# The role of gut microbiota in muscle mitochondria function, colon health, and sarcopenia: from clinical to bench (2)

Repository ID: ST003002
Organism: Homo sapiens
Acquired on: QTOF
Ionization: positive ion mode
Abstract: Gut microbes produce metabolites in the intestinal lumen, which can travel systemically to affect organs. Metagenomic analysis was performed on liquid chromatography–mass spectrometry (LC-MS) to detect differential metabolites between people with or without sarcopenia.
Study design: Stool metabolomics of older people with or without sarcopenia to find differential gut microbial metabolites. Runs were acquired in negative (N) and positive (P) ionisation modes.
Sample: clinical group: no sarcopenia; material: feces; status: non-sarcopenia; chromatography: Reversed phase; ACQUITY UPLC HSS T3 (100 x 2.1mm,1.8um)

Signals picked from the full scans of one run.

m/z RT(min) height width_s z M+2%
292.101 1.21 4.8e2 3 - -
257.978 1.22 3.4e2 10 - -
239.022 1.23 1.1e3 6 - -
146.117 1.23 7.0e2 15 - -
187.155 1.23 5.4e2 4 - -
202.032 1.24 7.1e2 4 - -
113.994 1.24 6.5e2 4 - -
229.154 1.24 5.8e2 3 - -
240.087 1.24 5.4e2 3 - -
141.989 1.24 4.1e2 3 - -
186.054 1.24 3.9e2 3 - -
148.060 1.24 3.2e2 13 - -
283.057 1.25 7.2e2 2 - -
167.023 1.25 4.5e2 4 - -
219.048 1.25 4.4e2 2 - -
314.005 1.25 3.3e2 2 - -
218.004 1.25 2.7e2 2 - -
156.980 1.25 1.0e3 4 - -
279.033 1.25 4.4e2 2 - -
217.155 1.25 4.2e2 4 - -
231.966 1.25 4.1e2 2 - -
234.995 1.26 4.1e2 3 - -
251.074 1.27 7.0e2 3 - -
189.991 1.27 3.1e2 6 - -
173.066 1.29 7.3e2 3 - -
192.018 1.29 4.9e2 3 - -
124.040 1.29 3.3e2 5 - -
307.044 1.30 9.7e2 4 - -
179.964 1.30 7.6e2 25 - -
267.056 1.30 7.3e2 3 - -
204.008 1.30 5.0e2 2 - -
56.966 1.30 4.9e2 7 - -
258.992 1.30 4.0e2 12 - -
68.995 1.30 3.9e2 10 - -
155.003 1.30 3.6e2 3 - -
171.981 1.30 3.2e2 4 - -
74.061 1.30 8.4e2 4 - -
159.031 1.30 4.6e2 5 - -
284.098 1.31 8.9e2 4 - -
98.962 1.31 4.2e2 5 - -
141.006 1.31 2.7e2 3 - -
203.139 1.32 5.2e2 5 - -
142.953 1.33 3.8e2 29 - -
160.096 1.35 4.8e2 3 - -
182.079 1.35 4.2e2 2 - -
72.081 1.37 8.6e2 11 - -
187.155 1.37 7.7e2 8 - -
196.952 1.38 2.8e2 10 - -
151.061 1.40 4.8e2 3 - -
123.056 1.40 3.4e2 3 - -
126.999 1.40 2.9e2 4 - -
94.041 1.40 2.8e2 4 - -
189.992 1.41 4.3e2 26 - -
153.066 1.42 6.3e2 3 - -
242.161 1.42 3.4e2 5 - -
127.050 1.44 3.8e2 3 - -
74.932 1.44 2.6e2 6 - -
158.081 1.45 5.8e2 4 - -
86.060 1.45 5.1e2 8 - -
159.992 1.45 4.1e2 9 - -
84.045 1.45 3.9e2 7 - -
100.974 1.45 3.1e2 11 - -
130.050 1.46 3.3e2 4 - -
102.969 1.47 1.0e3 107 - -
182.067 1.48 9.1e2 6 - -
136.930 1.48 6.1e2 38 - -
115.954 1.48 3.5e2 8 - -
70.943 1.48 2.5e2 7 - -
262.981 1.49 3.0e2 4 - -
84.081 1.50 3.7e2 10 - -
148.060 1.50 3.1e2 4 - -
61.527 1.50 2.6e2 5 - -
141.040 1.50 7.6e2 78 - -
174.135 1.50 5.7e2 6 - -
198.062 1.50 3.0e2 3 - -
159.033 1.50 2.9e2 4 - -
158.118 1.51 4.6e2 9 - -
115.952 1.51 3.4e2 8 - -
174.051 1.52 3.9e2 3 - -
205.969 1.54 6.8e2 4 - -
246.995 1.55 5.2e2 4 - -
283.983 1.55 3.5e2 2 - -
287.972 1.55 4.4e2 4 - -
259.049 1.55 4.0e2 3 - -
184.060 1.56 7.4e2 6 - -
127.956 1.58 3.3e2 6 - -
219.133 1.59 4.6e2 6 - -
183.051 1.59 3.9e2 3 - -
166.050 1.59 3.1e2 5 - -
100.076 1.59 2.7e2 3 - -
78.023 1.60 4.9e2 41 - -
163.086 1.60 3.6e2 5 - -
186.035 1.60 3.4e2 8 - -
128.951 1.61 4.7e2 67 - -
212.992 1.62 2.8e2 5 - -
145.008 1.63 7.0e2 64 - -
171.966 1.64 8.5e2 52 - -
100.944 1.64 5.1e2 57 - -
91.015 1.64 4.0e2 56 - -
157.974 1.64 9.2e2 63 - -
190.988 1.64 4.9e2 37 - -
61.527 1.64 3.2e2 4 - -
196.952 1.64 3.1e2 9 - -
259.939 1.64 2.7e2 6 - -
143.019 1.65 4.8e2 60 - -
84.081 1.65 3.2e2 3 - -
70.958 1.66 9.3e2 55 - -
126.022 1.66 5.3e2 91 - -
74.932 1.66 3.5e2 7 - -
272.937 1.66 3.2e2 17 - -
450.707 1.66 3.0e2 2 - -
260.160 1.67 5.2e2 6 - -
122.965 1.67 4.2e2 13 - -
107.967 1.67 3.9e2 14 - -
132.958 1.68 4.6e2 40 - -
205.987 1.68 2.7e2 4 - -
131.930 1.69 8.1e2 79 - -
71.953 1.69 6.1e2 60 - -
211.107 1.69 3.4e2 6 - -
69.995 1.70 7.9e2 22 - -
158.937 1.70 5.1e2 68 - -
70.943 1.70 3.6e2 13 - -
140.035 1.70 3.6e2 2 - -
122.024 1.70 2.9e2 3 - -
140.093 1.71 8.1e2 5 - -
203.139 1.71 7.2e2 7 - -
152.986 1.71 4.3e2 3 - -
136.923 1.71 4.2e2 10 - -
96.962 1.71 3.8e2 20 - -
170.997 1.72 8.7e2 4 - -
177.948 1.72 5.6e2 120 - -
245.982 1.72 4.4e2 4 - -
219.134 1.72 4.3e2 5 - -
143.118 1.72 3.7e2 4 - -
132.102 1.73 9.8e2 11 - -
69.516 1.73 5.6e2 52 - -
171.981 1.73 5.4e2 38 - -
166.072 1.73 5.1e2 3 - -
215.990 1.73 4.7e2 55 - -
215.138 1.73 4.2e2 17 - -
159.971 1.73 3.0e2 11 - -
170.003 1.74 8.3e2 3 - -
112.953 1.74 6.2e2 52 - -
191.022 1.74 5.8e2 105 - -
187.082 1.74 4.1e2 3 - -
298.116 1.74 3.9e2 2 - -
206.034 1.74 3.8e2 2 - -
69.070 1.74 3.3e2 4 - -
100.973 1.74 3.2e2 3 - -
70.981 1.75 1.0e3 80 - -
151.061 1.75 5.9e2 3 - -
87.925 1.76 4.0e2 35 - -
133.928 1.76 3.4e2 14 - -
114.091 1.77 7.7e2 5 - -
250.094 1.77 6.0e2 2 - -
306.132 1.77 4.7e2 4 - -
195.111 1.78 9.7e2 3 - -
70.992 1.78 3.6e2 20 - -
254.139 1.79 5.4e2 4 - -
286.035 1.79 4.1e2 3 - -
279.019 1.79 4.0e2 3 - -
175.008 1.80 8.9e2 4 - -
280.026 1.80 5.5e2 2 - -
248.076 1.80 4.2e2 3 - -
289.011 1.80 4.1e2 3 - -
163.099 1.80 3.3e2 3 - -
253.154 1.81 9.6e2 4 - -
267.028 1.81 8.7e2 4 - -
170.129 1.81 8.7e2 4 - -
210.050 1.81 8.1e2 4 - -
369.111 1.81 7.5e2 2 - -
105.045 1.81 5.1e2 4 - -
188.068 1.81 4.2e2 3 - -
361.021 1.81 2.8e2 2 - -
145.134 1.82 3.8e2 26 - -
111.984 1.84 3.7e2 43 - -
260.159 1.84 3.0e2 4 - -
60.056 1.84 2.7e2 4 - -
186.034 1.84 3.4e2 3 - -
167.056 1.85 9.6e2 3 - -
175.028 1.86 8.7e2 107 - -
233.150 1.87 8.9e2 4 - -
263.095 1.87 4.3e2 2 - -
137.046 1.87 3.0e2 11 - -
53.020 1.88 7.7e2 103 - -
217.038 1.88 4.6e2 10 - -
81.033 1.88 3.1e2 2 - -
84.045 1.88 2.6e2 2 - -
243.133 1.89 8.8e2 5 - -
203.139 1.89 5.5e2 4 - -
203.058 1.89 4.8e2 3 - -
261.144 1.89 1.1e3 4 - -
289.939 1.89 5.6e2 87 - -
189.992 1.89 4.0e2 18 - -
112.112 1.90 6.9e2 3 - -
136.930 1.90 4.5e2 7 - -
115.954 1.90 4.1e2 41 - -
94.041 1.90 3.6e2 29 - -
68.995 1.91 7.4e2 45 - -
209.101 1.91 4.1e2 3 - -
266.107 1.91 3.7e2 2 - -
196.952 1.91 3.1e2 6 - -
158.020 1.91 2.8e2 9 - -
200.023 1.93 5.0e2 77 - -
187.087 1.93 2.7e2 3 - -
113.964 1.94 7.9e2 68 - -
70.992 1.94 3.1e2 14 - -
96.962 1.94 3.4e2 22 - -
158.140 1.95 1.0e3 4 - -
416.211 1.95 5.2e2 4 - -
127.956 1.95 3.2e2 3 - -
112.991 1.96 6.1e2 4 - -
187.977 1.96 4.7e2 3 - -
237.098 1.96 4.6e2 2 - -
198.044 1.96 3.5e2 3 - -
260.160 1.98 3.6e2 2 - -
90.903 1.98 3.0e2 3 - -
122.023 1.99 1.0e3 8 - -
194.104 1.99 8.3e2 3 - -
234.128 1.99 5.1e2 2 - -
390.653 1.99 4.2e2 7 - -
186.034 1.99 3.6e2 10 - -
159.149 1.99 7.1e2 5 - -
279.134 1.99 5.0e2 6 - -
74.932 1.99 3.3e2 8 - -
331.950 2.00 4.9e2 76 - -
142.123 2.02 7.0e2 3 - -
111.044 2.02 4.6e2 5 - -
142.954 2.02 4.0e2 21 - -
86.061 2.02 3.6e2 8 - -
213.123 2.02 3.1e2 3 - -
182.079 2.03 6.6e2 4 - -
160.097 2.03 5.0e2 3 - -
243.134 2.03 3.8e2 3 - -
133.928 2.03 3.2e2 6 - -
159.971 2.03 2.6e2 3 - -
261.144 2.04 6.1e2 3 - -
140.035 2.04 3.2e2 3 - -
203.175 2.05 9.1e2 4 - -
258.068 2.05 5.0e2 3 - -
202.107 2.05 2.9e2 2 - -
99.980 2.06 1.1e3 106 - -
272.937 2.07 4.4e2 41 - -
145.134 2.07 3.0e2 4 - -
183.954 2.07 2.5e2 5 - -
354.151 2.08 4.8e2 2 - -
78.023 2.09 5.7e2 8 - -
354.122 2.09 4.1e2 4 - -
187.087 2.09 4.1e2 10 - -
204.068 2.10 4.7e2 2 - -
132.958 2.10 4.2e2 15 - -
409.145 2.11 7.2e2 3 - -
153.979 2.11 4.4e2 56 - -
76.076 2.11 2.7e2 4 - -
85.029 2.12 2.8e2 3 - -
159.993 2.13 5.7e2 119 - -
157.085 2.13 2.9e2 4 - -
247.129 2.13 2.8e2 2 - -
311.073 2.13 5.6e2 3 - -
127.038 2.13 4.3e2 2 - -
136.923 2.13 4.2e2 28 - -
416.212 2.14 5.0e2 3 - -
306.119 2.14 4.4e2 3 - -
237.160 2.15 9.5e2 4 - -
125.026 2.15 5.5e2 105 - -
225.123 2.16 1.0e3 3 - -
181.086 2.16 4.0e2 10 - -
261.180 2.17 4.1e2 3 - -
85.065 2.17 3.7e2 3 - -
211.095 2.17 3.7e2 9 - -
217.038 2.17 3.3e2 9 - -
195.102 2.17 2.9e2 4 - -
203.175 2.18 5.3e2 3 - -
133.928 2.18 3.0e2 6 - -
126.999 2.18 3.8e2 31 - -
70.992 2.18 3.2e2 7 - -
250.129 2.19 4.7e2 4 - -
293.185 2.20 5.8e2 3 - -
251.137 2.20 4.2e2 11 - -
74.932 2.20 3.7e2 14 - -
83.050 2.21 6.0e2 2 - -
166.087 2.21 3.3e2 6 - -
61.527 2.21 3.1e2 5 - -
171.982 2.21 2.8e2 6 - -
194.038 2.22 1.1e3 5 - -
225.073 2.22 8.6e2 3 - -
195.112 2.22 5.1e2 2 - -
196.144 2.22 4.2e2 2 - -
338.967 2.23 4.8e2 19 - -
177.012 2.23 3.8e2 5 - -
409.145 2.23 1.0e3 3 - -
208.134 2.23 7.1e2 3 - -
237.123 2.23 3.9e2 2 - -
245.088 2.24 5.6e2 2 - -
157.085 2.24 3.3e2 7 - -
188.067 2.25 9.8e2 3 - -
114.092 2.25 7.5e2 4 - -
207.110 2.26 1.1e3 3 - -
288.123 2.26 5.0e2 3 - -
143.118 2.26 4.7e2 2 - -
231.113 2.28 7.4e2 3 - -
128.107 2.28 7.3e2 4 - -
262.981 2.28 4.1e2 32 - -
259.939 2.28 3.8e2 29 - -
363.177 2.29 8.3e2 6 - -
253.127 2.31 8.1e2 2 - -
77.039 2.31 7.5e2 4 - -
79.055 2.31 6.7e2 10 - -
270.154 2.31 4.9e2 2 - -
70.065 2.31 4.5e2 26 - -
122.965 2.31 4.0e2 63 - -
103.054 2.31 3.4e2 3 - -
115.954 2.31 3.2e2 3 - -
96.962 2.31 2.9e2 3 - -
100.944 2.31 2.8e2 4 - -
158.019 2.31 2.3e2 3 - -
117.073 2.33 8.2e2 3 - -
192.069 2.33 7.5e2 2 - -
127.956 2.33 2.7e2 6 - -
278.149 2.33 9.0e2 3 - -
421.168 2.33 7.0e2 4 - -
181.086 2.33 4.1e2 10 - -
266.125 2.34 6.3e2 3 - -
174.058 2.34 5.3e2 3 - -
116.070 2.34 5.3e2 15 - -
218.139 2.35 4.9e2 2 - -
232.111 2.35 3.6e2 2 - -
130.065 2.36 8.3e2 7 - -
150.085 2.36 6.1e2 3 - -
163.116 2.36 5.8e2 3 - -
164.122 2.36 4.7e2 2 - -
148.106 2.36 3.6e2 2 - -
171.981 2.36 2.5e2 4 - -
227.081 2.37 3.6e2 2 - -
241.106 2.37 2.8e2 6 - -
359.182 2.38 3.0e2 2 - -
61.527 2.38 2.8e2 6 - -
159.032 2.38 2.5e2 4 - -
146.060 2.38 9.0e2 3 - -
159.092 2.38 8.1e2 4 - -
133.086 2.38 6.0e2 2 - -
222.169 2.38 5.9e2 4 - -
144.081 2.38 5.6e2 4 - -
89.060 2.38 5.5e2 3 - -
132.081 2.38 4.0e2 2 - -
158.084 2.38 3.5e2 3 - -
81.070 2.39 1.1e3 6 - -
286.107 2.40 3.6e2 2 - -
143.020 2.40 3.5e2 8 - -
78.023 2.40 3.5e2 5 - -
465.194 2.40 3.0e2 5 - -
100.944 2.40 2.4e2 4 - -
407.151 2.41 6.3e2 5 - -
74.932 2.41 3.2e2 6 - -
111.984 2.41 3.0e2 5 - -
85.065 2.42 3.4e2 6 - -
118.066 2.43 6.0e2 5 - -
119.073 2.43 7.6e2 3 - -
91.055 2.43 4.7e2 6 - -
141.006 2.43 3.9e2 66 - -
298.015 2.43 3.4e2 2 - -
155.070 2.44 8.6e2 10 - -
311.110 2.44 6.3e2 3 - -
111.044 2.44 4.1e2 4 - -
202.108 2.45 7.3e2 2 - -
94.041 2.45 4.4e2 21 - -
137.060 2.45 4.1e2 8 - -
173.080 2.45 4.0e2 2 - -
85.029 2.45 2.5e2 5 - -
99.044 2.46 8.1e2 6 - -
217.038 2.46 5.7e2 10 - -
126.999 2.46 3.0e2 10 - -
249.123 2.47 9.1e2 3 - -
452.159 2.47 5.3e2 3 - -
223.058 2.47 5.1e2 2 - -
86.061 2.47 2.7e2 5 - -
144.048 2.48 8.5e2 2 - -
279.181 2.48 6.5e2 3 - -
201.076 2.48 6.3e2 2 - -
199.096 2.48 5.7e2 66 - -
239.021 2.48 4.4e2 2 - -
115.955 2.48 2.7e2 6 - -
198.044 2.48 4.1e2 7 - -
231.120 2.48 3.4e2 3 - -
139.075 2.49 5.0e2 85 - -
90.056 2.49 3.3e2 3 - -
466.160 2.50 4.4e2 3 - -
316.175 2.51 5.2e2 7 - -
160.078 2.51 4.6e2 2 - -
338.967 2.51 2.5e2 5 - -
127.075 2.53 7.0e2 24 - -
339.192 2.53 4.6e2 2 - -
156.979 2.53 3.4e2 12 - -
100.076 2.54 1.1e3 5 - -
239.089 2.54 3.7e2 26 - -
91.015 2.54 3.5e2 11 - -
190.050 2.55 6.2e2 5 - -
265.155 2.55 5.3e2 5 - -
197.079 2.55 4.6e2 58 - -
209.079 2.56 7.7e2 36 - -
